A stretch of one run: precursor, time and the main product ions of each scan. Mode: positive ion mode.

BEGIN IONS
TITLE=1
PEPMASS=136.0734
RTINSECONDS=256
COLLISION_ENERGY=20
42.0456 766
50.0070 566
51.0223 816
65.0375 616
70.9495 150
75.0312 150
91.0494 999
105.9044 150
124.9458 150
136.0716 599
END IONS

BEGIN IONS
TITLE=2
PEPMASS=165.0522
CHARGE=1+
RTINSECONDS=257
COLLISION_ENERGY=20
45.0322 122
50.0134 607
50.0229 175
51.0222 513
53.0422 999
58.9927 149
62.0939 122
63.0711 122
87.9612 122
99.1355 122
123.9429 122
128.0890 122
148.0439 716
END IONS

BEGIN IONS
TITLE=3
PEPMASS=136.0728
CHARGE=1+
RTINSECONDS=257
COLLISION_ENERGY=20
41.0378 999
51.0211 899
55.9324 749
91.0497 974
END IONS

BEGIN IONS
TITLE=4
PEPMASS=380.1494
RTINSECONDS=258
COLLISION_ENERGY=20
57.0697 410
59.0514 104
123.0541 110
136.0734 999
143.0432 427
145.0605 167
156.0613 502
158.0577 191
165.0500 462
171.0853 421
171.0982 399
182.0777 283
185.0363 104
199.0760 491
200.7672 115
236.0759 110
245.9429 144
262.0375 399
298.9673 196
301.0333 196
357.8767 312
359.1633 127
END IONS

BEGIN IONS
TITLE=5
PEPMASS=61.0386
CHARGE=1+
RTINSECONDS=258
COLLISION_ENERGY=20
43.9824 999
44.0516 785
44.8436 161
END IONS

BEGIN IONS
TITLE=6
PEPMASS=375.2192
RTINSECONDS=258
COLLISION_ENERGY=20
43.0534 654
56.0566 999
69.0667 745
71.9112 164
119.0488 890
141.0822 164
147.0734 563
159.0655 164
189.9959 363
202.1185 799
206.9940 563
226.0659 636
260.1950 599
274.0005 763
320.1788 218
337.8513 164
375.2142 618
END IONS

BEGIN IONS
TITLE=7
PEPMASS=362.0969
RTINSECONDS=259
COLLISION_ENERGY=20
56.9631 385
57.0320 780
88.0195 999
106.0759 302
111.0394 562
117.9249 94
134.1793 94
165.8766 94
166.9847 208
184.0900 250
187.0915 385
188.0664 416
201.8239 94
226.1672 94
250.3023 94
254.0612 94
257.1923 94
267.1551 94
269.1219 375
273.3224 94
283.3121 94
319.9831 395
END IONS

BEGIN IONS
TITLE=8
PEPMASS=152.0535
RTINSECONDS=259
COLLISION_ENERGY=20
43.0307 999
48.0425 281
60.9916 281
99.9760 281
104.9007 281
END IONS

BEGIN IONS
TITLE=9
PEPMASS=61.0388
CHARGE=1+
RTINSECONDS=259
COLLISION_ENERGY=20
40.2832 999
46.5895 999
48.5954 999
END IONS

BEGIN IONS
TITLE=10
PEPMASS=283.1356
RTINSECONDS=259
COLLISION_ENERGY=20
43.0167 311
43.0557 287
45.0318 999
55.0168 325
55.0427 268
55.0520 234
57.0688 640
67.0527 339
69.0700 258
81.0305 186
97.0296 215
110.0327 272
110.0693 296
127.0827 225
135.9305 177
137.3712 205
152.0545 674
178.0919 330
187.0347 249
192.0513 301
239.1359 210
265.1273 215
END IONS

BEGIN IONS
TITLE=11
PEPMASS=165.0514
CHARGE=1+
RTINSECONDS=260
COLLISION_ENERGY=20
42.9639 145
43.0208 999
54.0800 145
122.0552 306
140.0458 548
151.8543 145
154.9847 145
156.1707 145
END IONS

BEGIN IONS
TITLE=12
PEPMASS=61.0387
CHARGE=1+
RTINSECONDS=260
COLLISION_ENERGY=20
43.9834 999
44.4173 173
47.9989 807
59.1860 173
END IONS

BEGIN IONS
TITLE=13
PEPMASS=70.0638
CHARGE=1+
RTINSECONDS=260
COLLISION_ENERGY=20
42.0335 218
43.6279 43
51.5806 43
55.9337 114
67.9321 43
70.0630 999
END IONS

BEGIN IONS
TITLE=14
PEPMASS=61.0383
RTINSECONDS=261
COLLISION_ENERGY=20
43.5843 999
44.3084 999
45.2265 999
54.2350 999
56.6977 999
END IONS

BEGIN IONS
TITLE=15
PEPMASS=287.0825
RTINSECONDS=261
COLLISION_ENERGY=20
44.0140 768
56.9630 999
64.0938 138
70.0639 738
84.0437 569
112.0282 815
130.9365 138
138.9597 507
141.0594 753
147.9923 430
153.0985 676
156.0760 353
167.1404 338
168.0207 676
186.8228 138
206.0772 799
207.1640 154
240.0065 138
241.1079 768
246.0874 661
END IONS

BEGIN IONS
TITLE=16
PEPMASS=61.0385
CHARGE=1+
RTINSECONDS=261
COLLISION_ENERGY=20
55.6798 999
56.7142 999
END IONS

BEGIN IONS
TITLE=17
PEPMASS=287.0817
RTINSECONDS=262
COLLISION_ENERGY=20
40.9596 816
41.9582 184
55.9343 877
127.0239 184
159.0373 652
171.0852 999
204.0587 693
242.1121 550
269.1060 652
278.6961 184
END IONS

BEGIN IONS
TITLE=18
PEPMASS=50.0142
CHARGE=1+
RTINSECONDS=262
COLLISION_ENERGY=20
44.9985 103
50.0146 999
END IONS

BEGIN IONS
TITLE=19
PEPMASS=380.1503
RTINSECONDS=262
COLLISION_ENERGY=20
45.0335 426
68.9956 248
110.0593 274
119.0469 439
123.0430 235
136.0432 210
136.0742 999
155.0567 312
156.0410 477
156.0633 910
165.0500 439
166.0492 375
171.0848 248
175.0845 235
177.0296 293
182.0781 922
199.0799 484
203.0765 331
205.0921 261
262.0346 496
290.1596 318
340.0616 235
END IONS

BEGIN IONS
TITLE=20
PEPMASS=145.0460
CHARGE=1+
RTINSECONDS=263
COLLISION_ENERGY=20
41.0398 691
55.9898 111
57.0321 999
107.0640 111
END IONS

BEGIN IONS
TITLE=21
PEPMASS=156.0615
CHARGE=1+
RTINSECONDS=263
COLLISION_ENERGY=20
43.0285 999
51.0222 216
53.0125 85
53.0377 514
56.0361 366
58.0503 239
59.0516 77
68.0481 34
70.0393 44
84.0524 103
92.0237 40
103.0560 99
130.0631 261
156.0606 91
END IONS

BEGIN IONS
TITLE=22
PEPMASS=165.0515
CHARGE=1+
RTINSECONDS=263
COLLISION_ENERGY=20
51.0222 999
56.9453 197
56.9627 606
58.0237 147
59.0460 868
70.0636 999
121.8902 147
END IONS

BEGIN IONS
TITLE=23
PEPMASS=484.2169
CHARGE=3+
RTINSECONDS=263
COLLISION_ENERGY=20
43.0174 258
44.3041 401
45.0327 527
45.0381 313
57.0687 351
60.0437 357
71.0847 373
81.0332 362
85.0280 999
121.0620 258
122.0659 280
129.1014 329
145.0452 263
163.0550 379
183.0993 390
186.0502 263
199.0756 280
401.7177 401
425.2151 274
495.2130 329
513.7701 307
604.9264 357
END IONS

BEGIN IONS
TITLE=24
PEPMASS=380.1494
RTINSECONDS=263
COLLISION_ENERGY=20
85.9766 153
91.0520 226
110.0704 261
121.0625 148
132.0412 162
136.0731 999
137.0583 207
139.0318 364
147.0889 207
156.0622 743
159.0637 221
166.0491 202
176.0882 177
182.0791 719
189.0847 187
199.0785 526
201.0186 172
206.0777 241
216.0287 428
218.0445 177
221.0880 177
262.0372 217
END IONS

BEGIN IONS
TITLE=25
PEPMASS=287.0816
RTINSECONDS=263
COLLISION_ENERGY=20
40.1417 122
41.0377 675
41.4294 216
44.0220 999
70.0632 945
74.0611 513
120.0424 716
124.0495 540
180.0985 729
188.0325 230
188.1022 257
END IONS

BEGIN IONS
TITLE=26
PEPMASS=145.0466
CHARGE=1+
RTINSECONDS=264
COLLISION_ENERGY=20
56.9620 506
57.0305 999
64.9371 133
72.9572 519
87.9759 120
115.0512 706
133.1109 120
END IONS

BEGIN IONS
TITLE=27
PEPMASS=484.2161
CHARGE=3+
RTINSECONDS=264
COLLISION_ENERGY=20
45.0332 999
57.0337 489
69.0311 581
70.0641 500
73.0282 571
91.0406 622
116.0681 632
127.0356 581
145.0490 500
145.0942 601
155.1173 530
157.0758 530
159.0624 724
175.0846 928
202.1162 500
222.0918 775
245.0633 530
392.7100 540
401.7182 642
404.1950 550
423.2505 540
513.7664 734
END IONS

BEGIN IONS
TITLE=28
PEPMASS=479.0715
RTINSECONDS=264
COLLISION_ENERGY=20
75.9526 485
121.0630 999
130.0660 642
130.0851 585
136.0722 771
138.0887 457
150.0531 528
157.0733 457
175.9754 500
181.0466 528
182.0775 514
184.0783 414
201.0223 328
203.0784 371
218.0432 942
221.0857 585
257.1069 371
262.0345 500
274.0895 371
280.1406 357
282.0706 628
347.0395 371
END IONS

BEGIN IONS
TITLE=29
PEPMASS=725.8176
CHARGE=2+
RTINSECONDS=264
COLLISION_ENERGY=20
113.0220 653
116.0681 320
121.0622 546
138.0524 679
173.0851 493
273.1538 240
285.0449 386
301.1399 266
387.2035 506
442.1043 253
547.2387 293
563.7658 586
564.2595 693
570.1323 386
585.4941 306
646.3346 280
664.0420 440
668.1907 586
725.8145 999
727.3273 640
728.3250 426
964.4727 546
END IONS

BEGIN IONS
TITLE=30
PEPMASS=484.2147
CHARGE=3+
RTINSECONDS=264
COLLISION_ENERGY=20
45.0312 541
53.0367 562
57.0689 572
68.0085 531
73.0282 593
97.0278 614
110.0678 541
113.0674 832
127.0363 562
145.0472 708
145.0952 999
157.0721 624
181.1036 656
200.0596 552
222.1292 635
243.0571 520
262.0327 552
299.1683 770
330.0735 562
401.7147 905
455.7258 541
1176.0106 874
END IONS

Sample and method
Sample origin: Homo sapiens
MS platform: Bruker TIMS tof MS
Sample: material: urine; extract: untreated raw urine; sample source: Urine; factor: Metabolite peak Area; chromatography: Reversed phase; Bruker Intensity Solo 1.8 C18-2 (2.1 × 100 mm 1.8 μm 90 Å)
Dataset: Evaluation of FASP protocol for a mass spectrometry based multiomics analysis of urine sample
